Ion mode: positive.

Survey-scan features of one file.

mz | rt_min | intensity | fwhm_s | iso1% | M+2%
679.273 | 8.02 | 3.6e1 | 4 | - | -
557.169 | 8.02 | 2.4e1 | 4 | - | -
171.997 | 8.02 | 1.0e1 | 6 | - | -
569.328 | 8.02 | 1.4e1 | 4 | - | -
680.277 | 8.03 | 2.9e1 | 5 | - | -
513.291 | 8.03 | 2.9e1 | 4 | - | -
182.991 | 8.04 | 2.1e1 | 7 | - | -
547.292 | 8.07 | 3.1e1 | 3 | - | -
186.961 | 8.07 | 3.0e1 | 9 | - | -
114.976 | 8.13 | 1.2e1 | 5 | - | -
155.004 | 8.13 | 2.8e1 | 6 | - | -
182.994 | 8.14 | 2.5e1 | 5 | - | -
128.956 | 8.15 | 4.4e1 | 45 | - | -
115.971 | 8.16 | 1.5e1 | 11 | - | -
111.523 | 8.18 | 1.4e1 | 11 | - | -
550.297 | 8.18 | 1.4e1 | 3 | - | -
128.956 | 8.19 | 4.2e1 | 16 | - | -
228.199 | 8.19 | 1.7e1 | 4 | - | -
185.992 | 8.19 | 1.4e1 | 4 | - | -
169.981 | 8.19 | 1.3e1 | 9 | - | -
117.962 | 8.19 | 1.2e1 | 2 | - | -
130.970 | 8.20 | 3.2e1 | 4 | - | -
158.009 | 8.21 | 1.1e1 | 11 | - | -
113.966 | 8.22 | 5.3e1 | 5 | - | -
182.990 | 8.25 | 2.3e1 | 7 | - | -
275.207 | 8.26 | 1.3e1 | 4 | - | -
130.973 | 8.28 | 3.3e1 | 7 | - | -
115.964 | 8.28 | 1.0e1 | 3 | - | -
228.202 | 8.29 | 2.8e1 | 7 | - | -
201.015 | 8.30 | 2.3e1 | 8 | - | -
100.511 | 8.30 | 1.9e1 | 19 | - | -
143.964 | 8.33 | 1.3e1 | 9 | - | -
186.960 | 8.36 | 3.0e1 | 11 | - | -
102.096 | 8.39 | 2.7e1 | 17 | - | -
201.017 | 8.41 | 2.5e1 | 4 | - | -
111.522 | 8.42 | 1.8e1 | 8 | - | -
115.968 | 8.42 | 1.1e1 | 4 | - | -
201.012 | 8.44 | 2.4e1 | 6 | - | -
185.990 | 8.46 | 1.3e1 | 4 | - | -
366.156 | 8.46 | 1.1e1 | 4 | - | -
128.959 | 8.47 | 3.5e1 | 7 | - | -
111.988 | 8.48 | 1.6e1 | 9 | - | -
497.317 | 8.50 | 1.6e1 | 4 | - | -
111.983 | 8.52 | 1.8e1 | 5 | - | -
387.189 | 8.53 | 1.5e1 | 3 | - | -
115.970 | 8.54 | 1.5e1 | 5 | - | -
155.000 | 8.55 | 3.3e1 | 7 | - | -
182.989 | 8.56 | 2.9e1 | 9 | - | -
577.287 | 8.56 | 1.4e1 | 4 | - | -
111.987 | 8.57 | 2.1e1 | 3 | - | -
142.972 | 8.57 | 1.2e1 | 5 | - | -
520.283 | 8.58 | 1.4e1 | 3 | - | -
186.962 | 8.59 | 3.3e1 | 9 | - | -
265.110 | 8.60 | 2.1e1 | 3 | - | -
143.966 | 8.60 | 1.4e1 | 5 | - | -
113.062 | 8.60 | 1.3e1 | 6 | - | -
201.012 | 8.61 | 2.7e1 | 7 | - | -
111.985 | 8.65 | 2.3e1 | 4 | - | -
185.993 | 8.66 | 1.6e1 | 6 | - | -
536.349 | 8.68 | 2.8e1 | 3 | - | -
117.962 | 8.68 | 1.1e1 | 3 | - | -
537.324 | 8.70 | 1.1e1 | 3 | - | -
130.974 | 8.71 | 3.8e1 | 7 | - | -
102.095 | 8.72 | 1.9e1 | 11 | - | -
201.017 | 8.74 | 2.5e1 | 4 | - | -
186.961 | 8.75 | 3.0e1 | 5 | - | -
185.987 | 8.76 | 1.4e1 | 7 | - | -
143.964 | 8.78 | 1.7e1 | 8 | - | -
536.343 | 8.79 | 4.5e1 | 3 | 45 | -
111.522 | 8.79 | 1.3e1 | 11 | - | -
275.208 | 8.79 | 3.2e1 | 5 | - | -
518.333 | 8.79 | 2.9e1 | 5 | - | -
111.986 | 8.85 | 1.6e1 | 14 | - | -
186.965 | 8.85 | 3.0e1 | 3 | - | -
130.971 | 8.85 | 2.9e1 | 12 | - | -
100.511 | 8.86 | 1.7e1 | 14 | - | -
536.335 | 8.89 | 4.1e1 | 3 | - | -
115.967 | 8.89 | 1.6e1 | 11 | - | -
128.955 | 8.90 | 4.4e1 | 15 | - | -
241.889 | 8.91 | 1.4e1 | 5 | - | -
154.999 | 8.92 | 3.0e1 | 5 | - | -
111.522 | 8.93 | 1.5e1 | 11 | - | -
155.011 | 8.97 | 2.7e1 | 5 | - | -
185.990 | 8.97 | 1.8e1 | 9 | - | -
112.964 | 8.98 | 1.2e1 | 4 | - | -
112.020 | 8.99 | 4.5e1 | 65 | - | -
102.096 | 8.99 | 2.3e1 | 17 | - | -
474.260 | 9.00 | 6.4e1 | 3 | - | -
425.156 | 9.00 | 2.1e1 | 3 | - | -
790.391 | 9.01 | 6.2e1 | 6 | - | -
486.102 | 9.01 | 3.2e1 | 9 | - | -
410.170 | 9.01 | 3.2e1 | 4 | - | -
795.339 | 9.01 | 2.3e1 | 4 | - | -
263.106 | 9.01 | 1.1e1 | 3 | - | -
281.105 | 9.02 | 3.6e1 | 5 | - | -
827.267 | 9.02 | 1.1e1 | 4 | - | -
389.198 | 9.03 | 4.6e1 | 6 | - | -
434.260 | 9.03 | 1.1e1 | 7 | - | -
113.969 | 9.04 | 6.1e1 | 68 | - | -
425.143 | 9.04 | 2.5e1 | 4 | - | -
419.234 | 9.05 | 4.1e1 | 16 | - | -
467.228 | 9.05 | 2.1e1 | 5 | - | -
267.133 | 9.06 | 5.7e1 | 5 | - | -
130.973 | 9.06 | 2.9e1 | 13 | - | -
147.071 | 9.07 | 1.4e1 | 9 | - | -
106.075 | 9.09 | 1.1e1 | 7 | - | -
487.104 | 9.10 | 2.0e1 | 4 | - | -
111.988 | 9.10 | 1.3e1 | 7 | - | -
171.998 | 9.15 | 1.2e1 | 5 | - | -
434.250 | 9.17 | 1.4e1 | 7 | - | -
425.151 | 9.17 | 2.3e1 | 5 | - | -
186.966 | 9.18 | 2.7e1 | 4 | - | -
128.956 | 9.21 | 3.2e1 | 3 | - | -
102.096 | 9.21 | 2.1e1 | 11 | - | -
184.994 | 9.22 | 1.4e1 | 3 | - | -
267.133 | 9.23 | 3.5e1 | 5 | - | -
100.511 | 9.23 | 2.3e1 | 13 | - | -
489.244 | 9.23 | 1.2e1 | 2 | - | -
420.231 | 9.23 | 1.3e1 | 3 | - | -
795.326 | 9.23 | 1.2e1 | 3 | - | -
425.141 | 9.25 | 2.6e1 | 6 | - | -
790.390 | 9.25 | 2.5e1 | 10 | - | -
433.249 | 9.27 | 4.2e1 | 5 | - | -
139.990 | 9.30 | 1.4e1 | 3 | - | -
139.995 | 9.34 | 1.8e1 | 6 | - | -
169.983 | 9.34 | 1.1e1 | 14 | - | -
111.523 | 9.37 | 1.8e1 | 19 | - | -
185.992 | 9.38 | 1.5e1 | 8 | - | -
158.007 | 9.39 | 1.1e1 | 7 | - | -
110.021 | 9.41 | 2.7e1 | 46 | - | -
184.989 | 9.43 | 1.1e1 | 8 | - | -
139.996 | 9.45 | 1.7e1 | 4 | - | -
143.963 | 9.47 | 2.2e1 | 13 | - | -
182.988 | 9.48 | 3.0e1 | 15 | - | -
158.964 | 9.49 | 6.4e1 | 4 | - | -
102.096 | 9.51 | 1.6e1 | 3 | - | -
110.023 | 9.54 | 2.4e1 | 7 | - | -
111.984 | 9.54 | 1.6e1 | 12 | - | -
241.887 | 9.54 | 1.5e1 | 7 | - | -
158.008 | 9.54 | 1.3e1 | 5 | - | -
102.093 | 9.55 | 1.4e1 | 8 | - | -
155.004 | 9.56 | 2.5e1 | 6 | - | -
115.967 | 9.56 | 1.6e1 | 11 | - | -
333.210 | 9.56 | 1.3e1 | 4 | - | -
158.968 | 9.58 | 5.9e1 | 13 | - | -
113.969 | 9.58 | 5.7e1 | 16 | - | -
139.990 | 9.60 | 2.6e1 | 4 | - | -
111.987 | 9.64 | 1.5e1 | 4 | - | -
169.986 | 9.66 | 1.2e1 | 4 | - | -
158.002 | 9.68 | 1.1e1 | 3 | - | -
186.966 | 9.69 | 3.3e1 | 9 | - | -
110.021 | 9.69 | 2.8e1 | 18 | - | -
293.221 | 9.69 | 2.7e1 | 5 | - | -
201.016 | 9.72 | 2.2e1 | 7 | - | -
139.996 | 9.72 | 2.2e1 | 4 | - | -
115.966 | 9.72 | 1.7e1 | 5 | - | -
112.018 | 9.73 | 4.2e1 | 6 | - | -
128.957 | 9.73 | 3.9e1 | 31 | - | -
184.991 | 9.73 | 1.7e1 | 8 | - | -
128.954 | 9.78 | 2.9e1 | 4 | - | -
183.089 | 9.78 | 3.1e1 | 5 | - | -
143.963 | 9.78 | 1.7e1 | 11 | - | -
102.094 | 9.79 | 2.2e1 | 3 | - | -
115.970 | 9.80 | 1.7e1 | 5 | - | -
140.998 | 9.80 | 1.3e1 | 6 | - | -
111.527 | 9.81 | 1.4e1 | 5 | - | -
128.957 | 9.85 | 2.9e1 | 8 | - | -
113.016 | 9.86 | 1.3e1 | 7 | - | -
113.968 | 9.87 | 5.6e1 | 33 | - | -
143.968 | 9.89 | 1.5e1 | 7 | - | -
155.009 | 9.90 | 2.1e1 | 7 | - | -
112.523 | 9.90 | 1.1e1 | 5 | - | -
110.023 | 9.91 | 2.4e1 | 4 | - | -
415.225 | 9.94 | 4.9e1 | 4 | - | -
130.975 | 9.94 | 3.0e1 | 6 | - | -
158.965 | 9.97 | 5.5e1 | 4 | - | -
460.272 | 9.99 | 2.4e1 | 7 | - | -
201.014 | 9.99 | 2.2e1 | 18 | - | -
159.978 | 9.99 | 1.1e1 | 6 | - | -
139.991 | 10.00 | 2.8e1 | 11 | - | -
128.954 | 10.00 | 4.1e1 | 9 | - | -
155.000 | 10.00 | 2.9e1 | 4 | - | -
111.522 | 10.02 | 2.1e1 | 12 | - | -
102.093 | 10.02 | 1.9e1 | 4 | - | -
446.253 | 10.04 | 1.8e1 | 3 | - | -
415.216 | 10.05 | 3.3e1 | 6 | - | -
143.963 | 10.05 | 1.1e1 | 5 | - | -
115.968 | 10.07 | 2.2e1 | 16 | - | -
158.008 | 10.07 | 1.2e1 | 3 | - | -
142.965 | 10.07 | 1.1e1 | 4 | - | -
293.219 | 10.07 | 1.1e1 | 4 | - | -
158.968 | 10.12 | 5.2e1 | 23 | - | -
277.219 | 10.12 | 1.7e1 | 5 | - | -
201.011 | 10.14 | 2.2e1 | 6 | - | -
182.986 | 10.14 | 2.1e1 | 4 | - | -
415.223 | 10.15 | 3.4e1 | 5 | - | -
130.969 | 10.15 | 2.5e1 | 7 | - | -
139.993 | 10.16 | 2.5e1 | 14 | - | -
497.316 | 10.16 | 6.3e1 | 3 | 47 | -
366.158 | 10.16 | 3.3e1 | 3 | - | -
346.300 | 10.16 | 2.2e1 | 6 | - | -
354.284 | 10.17 | 3.9e1 | 4 | - | -
677.374 | 10.17 | 2.5e1 | 4 | - | -
515.314 | 10.17 | 2.1e1 | 8 | - | -
700.359 | 10.18 | 3.5e1 | 6 | - | -
261.229 | 10.20 | 2.9e1 | 8 | - | -
730.297 | 10.21 | 6.0e1 | 8 | 58 | -
367.153 | 10.21 | 4.6e1 | 10 | - | -
102.094 | 10.21 | 1.3e1 | 5 | - | -
113.022 | 10.21 | 1.2e1 | 8 | - | -
354.281 | 10.22 | 4.3e1 | 2 | - | -
360.315 | 10.23 | 1.6e1 | 5 | - | -
474.268 | 10.23 | 1.2e1 | 4 | - | -
112.518 | 10.24 | 1.3e1 | 11 | - | -
1032.539 | 10.26 | 2.1e1 | 14 | - | -
461.279 | 10.26 | 1.5e1 | 3 | - | -
185.983 | 10.26 | 1.0e1 | 5 | - | -
154.998 | 10.27 | 2.4e1 | 7 | - | -
368.162 | 10.27 | 2.1e1 | 4 | - | -
700.375 | 10.27 | 2.4e1 | 5 | - | -
201.020 | 10.27 | 2.1e1 | 5 | - | -
354.280 | 10.28 | 3.7e1 | 4 | - | -
111.521 | 10.28 | 1.7e1 | 5 | - | -
677.382 | 10.28 | 1.6e1 | 6 | - | -
696.413 | 10.28 | 1.2e1 | 3 | - | -
115.970 | 10.29 | 2.0e1 | 7 | - | -
277.229 | 10.30 | 1.6e1 | 4 | - | -
700.357 | 10.31 | 2.5e1 | 6 | - | -
366.160 | 10.31 | 2.4e1 | 4 | - | -
184.991 | 10.31 | 1.3e1 | 5 | - | -
113.968 | 10.32 | 4.6e1 | 67 | - | -
241.894 | 10.32 | 1.5e1 | 4 | - | -
110.021 | 10.32 | 3.2e1 | 21 | - | -
367.158 | 10.33 | 3.7e1 | 4 | - | -
195.141 | 10.33 | 1.1e1 | 6 | - | -
130.971 | 10.37 | 2.1e1 | 10 | - | -
617.239 | 10.37 | 1.5e1 | 4 | - | -
102.092 | 10.37 | 1.5e1 | 10 | - | -
521.289 | 10.38 | 3.8e1 | 6 | - | -
139.996 | 10.38 | 2.1e1 | 9 | - | -
128.957 | 10.39 | 3.8e1 | 25 | - | -
113.013 | 10.39 | 1.1e1 | 5 | - | -
659.368 | 10.40 | 4.8e1 | 3 | - | -
460.278 | 10.40 | 1.2e1 | 4 | - | -
159.973 | 10.41 | 1.2e1 | 2 | - | -
154.995 | 10.42 | 1.8e1 | 4 | - | -
368.156 | 10.43 | 3.0e1 | 5 | - | -
366.152 | 10.43 | 2.6e1 | 8 | - | -
595.299 | 10.43 | 2.9e1 | 3 | - | -
516.337 | 10.43 | 1.8e1 | 2 | - | -
677.372 | 10.45 | 2.7e1 | 3 | - | -
617.269 | 10.45 | 1.7e1 | 3 | - | -
706.336 | 10.45 | 1.5e1 | 2 | - | -
695.410 | 10.48 | 5.9e1 | 8 | - | -
659.374 | 10.48 | 5.5e1 | 9 | - | -
515.319 | 10.48 | 3.3e1 | 4 | - | -
186.967 | 10.48 | 2.7e1 | 8 | - | -
732.307 | 10.48 | 2.3e1 | 6 | - | -
468.331 | 10.48 | 1.7e1 | 3 | - | -
367.154 | 10.49 | 5.9e1 | 9 | - | -
595.303 | 10.49 | 2.9e1 | 9 | - | -
368.147 | 10.49 | 2.8e1 | 5 | - | -
143.963 | 10.49 | 1.4e1 | 5 | - | -
269.174 | 10.49 | 1.4e1 | 4 | - | -
368.153 | 10.50 | 2.8e1 | 8 | - | -
704.334 | 10.50 | 2.1e1 | 3 | - | -
695.417 | 10.51 | 6.3e1 | 4 | - | -
112.022 | 10.51 | 6.2e1 | 5 | - | -
261.227 | 10.51 | 5.2e1 | 5 | - | -
112.520 | 10.51 | 1.2e1 | 4 | - | -
468.314 | 10.52 | 2.8e1 | 8 | - | -
660.363 | 10.52 | 2.3e1 | 3 | - | -
516.330 | 10.52 | 1.8e1 | 4 | - | -
128.957 | 10.53 | 2.4e1 | 7 | - | -
182.982 | 10.53 | 2.4e1 | 6 | - | -
143.960 | 10.55 | 2.0e1 | 6 | - | -
540.310 | 10.56 | 2.0e1 | 3 | - | -
201.013 | 10.57 | 1.6e1 | 7 | - | -
102.097 | 10.58 | 1.1e1 | 8 | - | -
275.210 | 10.60 | 4.2e1 | 15 | - | -
412.216 | 10.60 | 2.3e1 | 4 | - | -
140.999 | 10.60 | 1.4e1 | 5 | - | -
336.264 | 10.61 | 2.1e1 | 5 | - | -
540.323 | 10.61 | 1.6e1 | 6 | - | -
492.284 | 10.62 | 5.6e1 | 8 | 33 | -
659.378 | 10.63 | 1.4e1 | 5 | - | -
731.284 | 10.65 | 2.5e1 | 6 | - | -
286.121 | 10.66 | 1.3e1 | 4 | - | -
659.368 | 10.66 | 1.1e1 | 4 | - | -
240.108 | 10.66 | 1.1e1 | 4 | - | -
143.969 | 10.67 | 1.6e1 | 3 | - | -
335.268 | 10.68 | 4.9e1 | 5 | - | -
158.966 | 10.68 | 4.5e1 | 5 | - | -
112.518 | 10.68 | 1.1e1 | 8 | - | -
111.984 | 10.70 | 1.3e1 | 10 | - | -
143.964 | 10.71 | 1.8e1 | 4 | - | -
186.963 | 10.71 | 1.8e1 | 4 | - | -
477.282 | 10.72 | 5.5e1 | 3 | - | -
130.970 | 10.73 | 2.4e1 | 11 | - | -
731.292 | 10.76 | 2.6e1 | 5 | - | -
139.987 | 10.76 | 2.5e1 | 6 | - | -
701.364 | 10.76 | 1.7e1 | 6 | - | -
336.270 | 10.76 | 1.7e1 | 7 | - | -
368.158 | 10.77 | 1.6e1 | 4 | - | -
577.287 | 10.78 | 5.3e1 | 6 | - | -
367.154 | 10.78 | 3.1e1 | 6 | - | -
595.300 | 10.80 | 4.1e1 | 7 | - | -
143.965 | 10.80 | 2.5e1 | 5 | - | -
366.378 | 10.81 | 1.1e1 | 4 | - | -
158.965 | 10.82 | 4.6e1 | 6 | - | -
111.522 | 10.82 | 2.2e1 | 7 | - | -
128.957 | 10.82 | 2.7e1 | 7 | - | -
113.022 | 10.83 | 1.2e1 | 9 | - | -
112.019 | 10.84 | 6.1e1 | 15 | - | -
182.989 | 10.84 | 2.7e1 | 11 | - | -
111.525 | 10.86 | 2.2e1 | 5 | - | -
366.382 | 10.87 | 1.0e1 | 2 | - | -
577.280 | 10.87 | 4.2e1 | 15 | - | -
184.987 | 10.87 | 2.2e1 | 5 | - | -
115.969 | 10.87 | 1.9e1 | 18 | - | -
186.965 | 10.87 | 1.8e1 | 3 | - | -
360.259 | 10.89 | 5.4e1 | 8 | - | -
110.021 | 10.89 | 2.9e1 | 41 | - | -
279.223 | 10.89 | 1.3e1 | 3 | - | -
651.384 | 10.89 | 1.1e1 | 4 | - | -
102.095 | 10.90 | 1.3e1 | 7 | - | -
452.253 | 10.91 | 2.1e1 | 5 | - | -
184.991 | 10.92 | 2.0e1 | 6 | - | -
349.155 | 10.92 | 1.2e1 | 3 | - | -
185.989 | 10.92 | 1.1e1 | 2 | - | -
158.968 | 10.93 | 4.9e1 | 21 | - | -
346.246 | 10.94 | 3.7e1 | 10 | - | -
361.265 | 10.94 | 1.7e1 | 7 | - | -
143.967 | 10.95 | 2.3e1 | 14 | - | -
527.251 | 10.96 | 4.6e1 | 4 | - | -
315.199 | 10.96 | 3.3e1 | 9 | - | -
488.260 | 10.96 | 2.3e1 | 5 | - | -
130.975 | 10.97 | 1.8e1 | 6 | - | -
470.250 | 10.97 | 1.5e1 | 6 | - | -
558.176 | 10.98 | 3.2e1 | 7 | - | -
528.254 | 10.99 | 1.5e1 | 2 | - | -
271.208 | 10.99 | 1.1e1 | 10 | - | -
506.262 | 11.00 | 3.4e1 | 6 | - | -
182.988 | 11.00 | 2.4e1 | 5 | - | -
560.176 | 11.00 | 1.4e1 | 4 | - | -
469.247 | 11.01 | 4.5e1 | 7 | - | -
561.175 | 11.01 | 2.7e1 | 5 | - | -
128.957 | 11.02 | 2.3e1 | 11 | - | -
559.163 | 11.02 | 1.9e1 | 5 | - | -
351.163 | 11.02 | 1.5e1 | 5 | - | -
527.251 | 11.04 | 3.3e1 | 4 | - | -
488.252 | 11.04 | 3.0e1 | 6 | - | -
139.993 | 11.04 | 2.7e1 | 16 | - | -
130.968 | 11.04 | 2.1e1 | 14 | - | -
155.007 | 11.04 | 2.0e1 | 4 | - | -
366.394 | 11.04 | 1.3e1 | 4 | - | -
558.170 | 11.06 | 2.7e1 | 3 | - | -
480.307 | 11.08 | 3.1e1 | 4 | - | -
111.523 | 11.09 | 2.1e1 | 8 | - | -
581.294 | 11.10 | 2.4e1 | 6 | - | -
130.974 | 11.10 | 1.6e1 | 6 | - | -
983.568 | 11.10 | 1.5e1 | 4 | - | -
337.284 | 11.11 | 4.9e1 | 5 | - | -
559.180 | 11.11 | 2.2e1 | 5 | - | -
184.989 | 11.11 | 1.8e1 | 13 | - | -
112.522 | 11.11 | 1.3e1 | 18 | - | -
580.298 | 11.12 | 5.6e1 | 4 | - | -
452.255 | 11.12 | 4.8e1 | 3 | - | -
635.218 | 11.12 | 4.8e1 | 5 | - | -
527.240 | 11.12 | 3.2e1 | 5 | - | -
494.335 | 11.12 | 2.4e1 | 8 | - | -
240.100 | 11.12 | 1.4e1 | 6 | - | -
580.290 | 11.14 | 5.7e1 | 7 | - | -
182.984 | 11.14 | 1.7e1 | 4 | - | -
577.286 | 11.15 | 3.3e1 | 3 | - | -
158.973 | 11.15 | 3.3e1 | 4 | - | -
636.225 | 11.15 | 1.6e1 | 4 | - | -
331.142 | 11.15 | 1.2e1 | 8 | - | -
633.211 | 11.15 | 4.5e1 | 7 | 43 | -
288.641 | 11.15 | 1.8e1 | 4 | - | -
596.317 | 11.16 | 3.3e1 | 8 | - | -
412.223 | 11.16 | 2.8e1 | 6 | - | -
632.201 | 11.19 | 2.9e1 | 10 | - | -
337.182 | 11.19 | 2.4e1 | 6 | - | -
128.957 | 11.19 | 2.1e1 | 7 | - | -
538.316 | 11.20 | 2.2e1 | 3 | - | -
338.291 | 11.20 | 2.2e1 | 3 | - | -
355.293 | 11.20 | 1.2e1 | 5 | - | -
110.023 | 11.20 | 2.9e1 | 5 | - | -
112.523 | 11.20 | 1.2e1 | 9 | - | -
360.261 | 11.21 | 3.0e1 | 4 | - | -
287.635 | 11.21 | 2.1e1 | 4 | - | -
113.021 | 11.21 | 1.2e1 | 7 | - | -
100.016 | 11.24 | 1.3e1 | 4 | - | -
482.335 | 11.26 | 4.1e1 | 6 | - | -
139.995 | 11.26 | 2.6e1 | 4 | - | -
111.526 | 11.26 | 1.9e1 | 12 | - | -
489.260 | 11.26 | 5.1e1 | 3 | - | -
470.250 | 11.26 | 4.7e1 | 6 | - | -
259.213 | 11.26 | 4.7e1 | 8 | - | -
